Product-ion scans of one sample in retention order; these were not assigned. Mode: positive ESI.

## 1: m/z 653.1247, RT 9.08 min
strong (>30%): 124.0855 139.1128 163.1054 181.9904 239.0932 291.2202 299.0741 300.0583 345.9719 361.2202 415.0280 461.9543 474.9935 483.2274 549.0250 550.0156 615.4961 635.3839 637.0801 638.0717 651.5053
medium (5-30%): 239.1801 293.2345 328.2748 371.1053 385.9338 389.2776 417.0814 427.2739 460.9463 544.8964 549.0991 603.4379 635.4731 650.4738 650.6270

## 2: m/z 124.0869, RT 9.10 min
strong (>30%): 124.0870
weak (<5%): 105.9528

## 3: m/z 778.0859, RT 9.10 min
strong (>30%): 239.0024 265.2682 426.2218 601.4853 683.0092 685.0136 693.9809 776.2277 778.0822
medium (5-30%): 114.0901 189.1085 241.9970 252.9910 254.9770 257.0004 272.0055 323.3018 393.1757 423.1880 425.2053 449.9599 479.2526 593.9534 594.9486 595.9312 608.9780 610.4695 684.0110 685.9972 694.9937 700.1403 702.0474 760.0651 761.0745 762.0729 775.6740

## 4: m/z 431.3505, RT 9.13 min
strong (>30%): 139.1441 149.1315 164.9862 165.0888 167.0722 167.1024 168.0750 179.0005 197.1345 205.2010 212.9813 213.0058 267.0867 387.3652 429.3720
medium (5-30%): 180.9761 185.0966 194.9913 205.0106 207.1002 217.1195 221.2271 229.0004 231.2186 251.1759 291.1928 311.2910 317.3215 345.9763 403.3331 412.3038 413.4063 414.3451 414.3828 415.3995 429.3151

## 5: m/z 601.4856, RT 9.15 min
strong (>30%): 179.0015 601.4854
medium (5-30%): 164.9848 194.9962 197.0084 213.0069 229.0001 249.0787 281.1066 531.4028 532.4109
weak (<5%): 165.9792 166.9860 178.9692 180.0033 180.9932 182.9932 196.9756 198.0197 198.9913 205.0188 210.9857 214.9874 215.9895 249.0033 253.0387 264.0907 267.0889 281.0630 283.0817 297.1050 322.1246 352.1889 450.2940 533.4153 599.4208

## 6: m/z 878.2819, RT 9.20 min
strong (>30%): 579.5387 591.4996 592.4967 619.5217 878.2834
medium (5-30%): 111.1156 123.0911 159.1133 166.1316 169.1573 231.2196 233.0538 233.1758 252.2472 266.2537 277.2827 279.2339 281.2297 299.0560 313.2747 341.2948 355.0681 384.2413 415.0398 429.0895 498.2595 578.5135 581.5273 593.5086 619.4687 622.5475 638.0871 640.1024 863.5299 875.7653 876.7818

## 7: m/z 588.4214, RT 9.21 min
strong (>30%): 156.1383
medium (5-30%): 87.0908 100.0750 126.0642 157.1382 254.9940 400.3012 402.2179 572.4120 588.4228
weak (<5%): 231.1127 240.0028 399.3073

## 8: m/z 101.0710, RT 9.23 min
strong (>30%): 101.0710
medium (5-30%): 100.0751

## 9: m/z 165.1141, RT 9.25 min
strong (>30%): 88.0745 95.0845 124.0844 148.0585

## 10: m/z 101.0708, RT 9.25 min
strong (>30%): 101.0712
medium (5-30%): 100.0771

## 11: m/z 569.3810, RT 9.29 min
strong (>30%): 101.0724 124.0919 125.0826 135.1214 177.1490 264.2054 281.2963 300.1678 311.3060 324.3032 329.1772 346.1519 379.1678 393.3738 554.4465 566.5649 567.4802 567.6052
medium (5-30%): 101.9614 304.0482 525.9385 548.9011

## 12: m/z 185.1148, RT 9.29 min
strong (>30%): 185.1160
medium (5-30%): 130.0949 158.1150 163.9898 168.1038

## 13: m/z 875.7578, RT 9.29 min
strong (>30%): 579.5396 591.4960 592.5061 619.5303
medium (5-30%): 97.0992 111.0449 151.0464 177.1608 205.1882 221.0800 236.0286 243.2111 253.0157 266.9980 268.0545 279.2297 284.9163 298.2540 300.0573 313.2714 314.9364 324.0530 353.2816 355.0674 577.5150 580.5400 593.5107 620.5304 621.5514 701.4709 802.5694 857.6089 872.6752 872.7384 872.8701 873.5212

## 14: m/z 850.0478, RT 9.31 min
strong (>30%): 807.9998 850.0430
medium (5-30%): 371.1093 551.5063 591.4912 635.9608 675.9765 809.0052
weak (<5%): 319.9348 401.9632 499.2365 543.9724 695.9797 847.9357

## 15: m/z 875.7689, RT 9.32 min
strong (>30%): 279.2309 580.5404 591.4987 592.4993 619.5511
medium (5-30%): 181.1565 209.0833 209.1570 229.0000 231.0031 251.2387 253.2530 255.0115 283.0535 295.1937 298.9705 356.0791 402.9822 429.1003 577.5278 579.5244 579.5597 617.5087 618.5127 620.5085 637.0900 719.4363 720.9517 723.3319 784.6230 871.6894 871.8625 872.6906 873.6259 873.7356 873.8817

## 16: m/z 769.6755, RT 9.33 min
strong (>30%): 769.6729
medium (5-30%): 164.9836 165.9851 179.0006 180.0011 194.9940 196.9763 229.0035 766.8029
weak (<5%): 185.9759 198.9789 198.9930 210.9880 211.9957 213.0032 214.9835 230.0008 238.9996 267.0918 284.0786 321.2303 356.0255 417.2639 418.2529 435.2778 436.2969 449.2945 517.3854 603.4843 605.4940 677.4803 752.6682 766.1409 766.6771 767.1578 767.1808

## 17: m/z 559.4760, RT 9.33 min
strong (>30%): 111.1140 120.9947 125.1327 127.1096 241.2144 267.0424 291.1988 501.4530 541.4704 559.4783
medium (5-30%): 102.9847 103.9657 104.9988 111.0886 121.1438 122.9918 124.0856 127.1463 165.1657 289.1782 289.3005 290.1765 302.2460 312.3006 359.1465 363.2169 363.3697 363.6923 366.0033 430.3679 511.4484 534.3947 538.5502 542.4729 543.4772 557.4544

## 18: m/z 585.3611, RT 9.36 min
strong (>30%): 345.1491 585.3623
medium (5-30%): 139.1462 295.1629 312.1714 313.1748 314.1824 346.1537 347.1514 386.1934 522.4755 524.3223 539.5847 567.4359 583.5847
weak (<5%): 157.1207 415.2537 499.1841 583.4660

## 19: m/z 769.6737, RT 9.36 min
strong (>30%): 769.6712
medium (5-30%): 164.9872 179.0041 180.9828 194.9972 197.0100 213.0053 214.0021 263.0945 435.2761 767.1544 768.1494
weak (<5%): 165.9857 167.1022 180.0006 210.9883 219.0320 232.9839 247.0260 256.9960 265.0804 273.9898 281.1150 418.2769 437.2741 517.3913 685.6799 751.4017 754.4745 756.5024 756.5624 766.1558 766.6948 767.6901 767.7678 767.8460

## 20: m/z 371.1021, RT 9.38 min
strong (>30%): 266.9957 285.0090 355.0710 356.0687
medium (5-30%): 149.0425 225.0430 265.0167 268.0025 268.9939 278.9796 281.0501 286.0056 299.0546 303.0156 327.0366 331.0724 355.3248 357.0644 368.4229 369.1619 369.3848 369.4278 371.0992

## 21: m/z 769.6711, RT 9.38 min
strong (>30%): 766.1535 767.1537 768.1472 769.6723
medium (5-30%): 164.9839 166.9833 175.1331 179.0040 179.9985 180.9783 183.9952 194.9955 197.0094 198.0098 198.9903 210.9891 213.0086 214.9813 224.0230 229.0110 239.0058 239.9984 241.9953 252.9808 265.0822 267.0841 281.1151 358.0682 407.1981 515.4099 603.4826 605.5327 748.5721 754.4847 766.6549 766.8153

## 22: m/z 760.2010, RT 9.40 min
strong (>30%): 223.0648 239.0049 240.0024 281.0528 299.0630 355.0677 371.1002 373.0975 425.2053 509.2995 601.4814 677.4868 678.4838 757.5513 758.5461 760.1968
medium (5-30%): 207.0334 225.0412 240.9997 254.9780 266.9980 323.0923 356.0696 357.0700 372.1046 407.1921 424.1939 426.2004 429.0938 430.0917 433.3016 445.1201 510.2997 511.2976 679.4917 745.5869

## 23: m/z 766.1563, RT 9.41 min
strong (>30%): 178.9996 433.2987 434.3077 601.4816 602.4897 603.4854 745.5841 766.1628
medium (5-30%): 164.9873 194.9954 197.0024 199.0054 213.0019 224.9888 225.0541 226.0398 228.9957 240.9832 267.0852 281.1024 323.1006 325.0805 340.0909 356.0692 357.0740 373.1143 604.4878 675.6060 676.6063 679.4890 746.5819 747.5823 748.5648 763.1967 763.6820 764.1989

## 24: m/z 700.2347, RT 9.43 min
strong (>30%): 281.0490 285.0082 299.0617 341.0191 355.0736 371.1022 372.1032 373.1028 445.1213
medium (5-30%): 207.0316 221.1322 238.9947 239.9993 250.9984 267.9950 283.0474 286.9995 297.0761 298.0796 326.9583 337.1446 340.0298 341.1126 343.0610 356.0793 357.0764 360.0368 429.0890 446.1727 447.1089 529.3894 645.3682 646.3700 653.4605 659.4671 677.5165

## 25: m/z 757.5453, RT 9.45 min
strong (>30%): 238.9674 239.0028 254.9986 339.0940 371.1019 509.2933 677.4794 678.4797 757.5460
medium (5-30%): 81.0734 236.9928 240.0060 240.9444 241.0021 252.9840 255.9911 257.9525 266.9995 270.9951 281.0528 281.0997 285.0127 299.0661 323.0980 356.0683 372.1028 407.1902 408.1958 423.2049 425.2008 426.2072 491.2886 510.3008 511.2958 594.3641 679.4799

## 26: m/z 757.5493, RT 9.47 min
strong (>30%): 239.0033 323.1008 509.2991 677.4868 757.5449
medium (5-30%): 161.1022 172.1210 175.1449 238.9680 239.9712 240.0033 241.0026 252.9806 254.9622 255.0020 257.0085 268.9792 281.0545 317.0428 323.0581 324.1005 339.0870 341.1123 342.1056 343.0998 407.1931 423.1822 425.2048 427.2039 491.2869 510.3015 511.2846 575.3798 593.3970 671.4407 678.4942

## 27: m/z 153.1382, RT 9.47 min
strong (>30%): 153.1385
weak (<5%): 137.1040

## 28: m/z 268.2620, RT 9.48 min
strong (>30%): 154.0877 226.2213 268.2581
medium (5-30%): 86.1026 226.2661

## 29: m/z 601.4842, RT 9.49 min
strong (>30%): 601.4859
medium (5-30%): 164.9810 178.9992 194.9942 210.9942 229.0022 249.0761
weak (<5%): 101.0593 174.9614 180.0129 181.9791 184.0011 196.9711 197.0114 198.0069 198.9677 212.9735 213.0073 214.0018 214.9799 215.0054 236.0082 251.2325 257.2448 263.0886 267.0955 269.0680 270.1555 297.0903 298.1001 301.0877 436.2933 449.2917 451.2728 583.4341 599.6834

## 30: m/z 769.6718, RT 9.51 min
strong (>30%): 179.0007 194.9980 769.6704
medium (5-30%): 111.1156 164.9867 181.9772 196.9709 196.9878 197.0121 198.0145 229.0200 239.0077 240.9685 249.0802 251.1971 254.9671 285.0956 315.1320 395.1752 409.3617 424.1922 435.2683 436.2874 437.4243 449.2911 509.3358 573.2231 591.3611 604.4938 640.0382 677.4865 750.5750 753.4720 754.6707 767.7888 767.8454

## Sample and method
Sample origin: Homo sapiens
Acquired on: maXis
Preparation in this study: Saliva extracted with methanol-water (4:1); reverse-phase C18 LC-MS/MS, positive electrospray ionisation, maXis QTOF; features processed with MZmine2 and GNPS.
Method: C18 reverse phase, ESI positive, maXis
Material: saliva
Clinical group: severe dental caries
Extract: methanol-water (4:1)
Dentition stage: Mixed
Dataset: Children Saliva
